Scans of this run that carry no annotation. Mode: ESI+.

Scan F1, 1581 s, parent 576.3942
103.051; 3
105.069; 91
106.069; 13
107.072; 2
270.187; 1
301.151; 1
327.171; 2
329.199; 3
353.216; 2
354.177; 2
371.209; 2
373.209; 4
417.257; 2
419.203; 2
477.264; 3
541.328; 2
560.402; 2
576.395; 100

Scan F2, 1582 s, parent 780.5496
121.058; 3
123.078; 2
133.081; 2
261.223; 6
262.230; 2
303.262; 2
305.247; 4
386.795; 3
423.307; 4
441.266; 2
556.401; 2
623.361; 2
691.975; 2
749.559; 2
763.517; 20
764.515; 9
765.516; 3
780.545; 100

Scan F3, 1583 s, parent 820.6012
115.070; 2
133.084; 5
301.276; 3
309.188; 3
354.218; 2
397.241; 2
423.307; 12
424.296; 2
468.207; 2
485.288; 4
635.404; 3
636.356; 2
803.568; 16
804.583; 26
805.583; 5
806.593; 3
807.541; 5
820.598; 100

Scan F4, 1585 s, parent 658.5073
133.079; 6
291.226; 5
309.183; 12
315.175; 5
315.293; 7
327.193; 4
359.306; 4
365.256; 5
415.233; 4
443.308; 5
459.280; 18
507.287; 4
624.484; 4
641.475; 63
642.496; 21
643.506; 7
656.531; 9
658.513; 100

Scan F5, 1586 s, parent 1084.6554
103.049; 1
105.068; 48
106.074; 2
131.075; 3
133.086; 7
269.159; 1
295.178; 2
327.173; 4
328.183; 1
329.190; 22
330.193; 6
373.217; 4
565.515; 1
599.307; 1
627.528; 1
1067.630; 5
1068.622; 2
1084.656; 100

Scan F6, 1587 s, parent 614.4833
105.068; 8
265.173; 5
309.201; 4
315.287; 17
327.197; 13
329.206; 5
353.214; 7
397.244; 8
414.289; 4
415.254; 32
416.265; 4
553.436; 6
595.481; 4
597.452; 78
597.658; 4
598.463; 31
612.499; 8
614.480; 100

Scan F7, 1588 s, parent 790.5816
104.108; 2
107.101; 2
244.061; 2
271.262; 2
307.149; 2
307.251; 2
309.184; 2
423.300; 2
424.297; 2
591.470; 2
619.530; 2
691.530; 3
739.945; 2
773.568; 7
774.583; 5
775.563; 4
783.993; 3
790.587; 100

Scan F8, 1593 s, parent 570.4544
103.051; 17
105.068; 100
106.074; 6
270.032; 17
271.006; 5
301.148; 6
315.284; 11
359.113; 6
371.224; 42
372.239; 9
373.215; 11
441.252; 5
485.303; 6
553.428; 79
553.599; 7
554.432; 24
555.441; 6
570.458; 35

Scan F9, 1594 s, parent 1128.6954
105.068; 100
106.070; 12
133.088; 34
270.014; 9
329.187; 44
357.138; 12
373.219; 20
438.436; 8
477.278; 9
496.284; 8
538.480; 9
542.159; 15
671.501; 8
691.324; 8
700.449; 10
810.594; 10
847.359; 8
971.631; 8

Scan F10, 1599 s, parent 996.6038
105.069; 73
106.072; 8
133.087; 9
134.092; 2
251.146; 2
253.161; 2
327.180; 2
328.173; 3
329.193; 14
330.190; 8
373.216; 2
375.217; 3
477.267; 2
875.522; 2
979.580; 8
980.589; 9
981.600; 2
996.601; 100

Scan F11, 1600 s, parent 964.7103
117.092; 30
123.140; 30
263.272; 28
296.146; 30
303.239; 27
306.116; 26
309.162; 32
315.150; 28
357.146; 58
561.719; 38
566.511; 38
650.431; 27
669.404; 28
758.117; 26
770.170; 32
873.533; 28
948.690; 33
964.724; 100

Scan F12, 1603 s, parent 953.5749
96.066; 16
105.069; 100
106.070; 39
113.064; 17
133.087; 30
270.165; 16
298.152; 19
300.230; 17
413.160; 16
426.312; 16
428.238; 19
506.291; 16
591.359; 16
721.301; 16
750.520; 19
890.558; 17
937.553; 56
953.579; 38

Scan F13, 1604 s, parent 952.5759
103.052; 8
105.068; 100
106.077; 21
107.081; 4
133.082; 11
309.179; 4
323.245; 3
329.188; 12
330.200; 16
354.227; 4
373.216; 4
434.244; 4
565.515; 4
709.247; 6
833.484; 5
936.562; 17
937.554; 15
952.584; 10

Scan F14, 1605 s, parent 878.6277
284.990; 78
285.248; 76
291.158; 76
315.284; 81
338.103; 80
343.223; 73
437.234; 73
463.288; 68
477.389; 66
524.723; 73
570.297; 81
667.841; 69
723.831; 69
784.541; 93
796.538; 76
846.481; 66
862.579; 81
878.637; 100

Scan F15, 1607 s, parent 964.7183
109.025; 22
251.064; 18
269.153; 22
275.080; 19
285.099; 21
310.269; 26
349.251; 31
367.271; 24
428.238; 20
471.276; 22
539.291; 19
576.361; 19
683.585; 19
693.473; 27
697.497; 32
948.683; 27
949.677; 19
964.726; 100

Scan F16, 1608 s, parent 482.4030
93.065; 14
99.049; 6
105.067; 13
106.067; 7
125.113; 7
133.083; 17
264.103; 7
280.242; 7
283.176; 65
286.297; 6
297.241; 7
299.254; 8
313.217; 7
373.272; 9
465.379; 100
466.379; 13
480.318; 10
480.495; 19

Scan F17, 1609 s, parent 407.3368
102.059; 36
105.071; 38
106.062; 41
107.084; 100
117.062; 61
119.080; 38
222.171; 42
259.151; 42
270.021; 73
271.113; 42
297.256; 43
336.114; 40
336.187; 37
385.023; 49
388.120; 44
388.339; 49
389.931; 49
405.282; 72

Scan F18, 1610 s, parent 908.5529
103.059; 12
104.059; 7
105.068; 100
106.071; 34
133.085; 25
148.083; 8
251.209; 7
270.140; 8
305.980; 22
329.190; 12
332.203; 7
421.008; 7
522.311; 11
738.078; 7
789.468; 14
892.521; 17
893.532; 34
894.546; 7

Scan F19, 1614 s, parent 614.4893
154.082; 11
270.027; 10
271.241; 6
309.196; 7
315.284; 11
316.301; 5
343.139; 5
371.238; 8
397.266; 5
415.250; 29
416.256; 9
553.439; 5
597.454; 88
597.659; 7
598.463; 30
599.450; 7
612.526; 79
614.487; 100

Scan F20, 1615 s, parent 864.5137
105.068; 100
106.069; 39
121.060; 8
329.194; 19
330.195; 8
441.257; 8
477.284; 9
478.264; 11
612.356; 9
699.446; 7
743.429; 11
744.444; 24
745.446; 15
812.561; 8
848.503; 55
849.499; 28
850.531; 23
864.522; 14

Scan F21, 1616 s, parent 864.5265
105.068; 100
106.071; 34
119.052; 7
121.065; 7
122.067; 7
134.081; 5
311.148; 6
329.188; 17
330.187; 16
423.296; 10
477.258; 6
479.296; 6
640.368; 7
743.426; 8
744.431; 21
745.439; 12
848.512; 57
849.506; 32

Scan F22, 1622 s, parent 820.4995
105.068; 100
106.073; 21
121.062; 7
329.181; 16
403.235; 24
421.305; 6
423.307; 12
425.210; 6
477.282; 6
595.361; 10
596.351; 7
699.406; 23
700.407; 22
701.407; 6
803.475; 26
804.472; 49
805.472; 14
820.498; 67

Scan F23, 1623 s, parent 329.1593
95.080; 17
96.085; 17
107.107; 15
109.099; 24
120.083; 13
123.116; 11
129.015; 20
135.111; 11
171.021; 12
241.090; 17
260.209; 16
268.264; 16
288.851; 13
293.255; 50
310.301; 22
311.250; 16
314.210; 23
327.226; 100

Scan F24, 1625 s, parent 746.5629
105.063; 2
270.025; 1
309.185; 2
315.282; 2
339.243; 2
357.138; 2
376.308; 2
423.306; 2
425.215; 9
426.209; 2
547.335; 3
561.362; 3
729.535; 20
730.537; 11
731.524; 3
733.503; 2
744.536; 2
746.562; 100

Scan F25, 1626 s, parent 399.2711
93.068; 3
97.041; 2
113.094; 2
124.991; 2
126.131; 3
146.112; 2
277.219; 4
285.201; 2
295.222; 10
312.286; 2
323.199; 2
334.254; 2
353.256; 2
357.135; 13
364.331; 2
365.304; 3
397.293; 7
399.275; 100

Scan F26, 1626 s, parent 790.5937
111.115; 6
315.284; 5
324.079; 3
355.246; 5
389.267; 17
390.275; 7
423.306; 5
425.203; 4
432.268; 4
446.252; 3
481.303; 4
545.201; 4
765.793; 3
773.554; 27
774.576; 13
775.606; 6
776.572; 5
790.594; 100

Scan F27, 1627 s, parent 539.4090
91.051; 42
95.081; 42
103.040; 55
292.052; 100
295.171; 42
304.113; 45
310.071; 95
327.202; 42
341.196; 58
355.263; 39
376.801; 39
426.111; 46
480.339; 39
523.380; 89
524.393; 55
536.600; 46
537.321; 89
537.558; 95

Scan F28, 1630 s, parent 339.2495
107.084; 60
113.058; 63
120.958; 23
121.134; 15
126.047; 92
232.290; 23
265.221; 100
282.305; 21
299.152; 56
303.232; 63
305.242; 50
306.888; 19
312.180; 33
319.792; 40
321.239; 23
322.334; 83
336.960; 38
337.181; 52

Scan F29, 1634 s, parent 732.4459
103.053; 6
105.068; 100
106.073; 9
121.063; 8
329.187; 7
477.280; 6
507.294; 43
508.295; 8
591.534; 65
592.537; 29
593.542; 12
611.359; 77
612.364; 33
613.359; 7
715.423; 37
716.425; 24
717.425; 5
732.449; 83

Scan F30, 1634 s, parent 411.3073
91.053; 30
92.052; 28
96.074; 32
117.068; 33
149.125; 39
155.058; 33
285.206; 30
292.230; 28
296.283; 30
310.260; 27
333.282; 28
363.437; 26
369.142; 54
374.182; 30
375.336; 31
394.350; 30
395.364; 48
409.316; 100

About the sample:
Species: Bacillus subtilis
Instrument: micrOTOF-Q II
Preparation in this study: Cultures in A1 liquid medium extracted with ethyl acetate; reverse phase C18 LC-MS on micrOTOF-Q II, electrospray positive mode.
Insecticidal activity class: A
Material: bacterial culture extract
Medium: A1 liquid medium
Extract: ethyl acetate
Method: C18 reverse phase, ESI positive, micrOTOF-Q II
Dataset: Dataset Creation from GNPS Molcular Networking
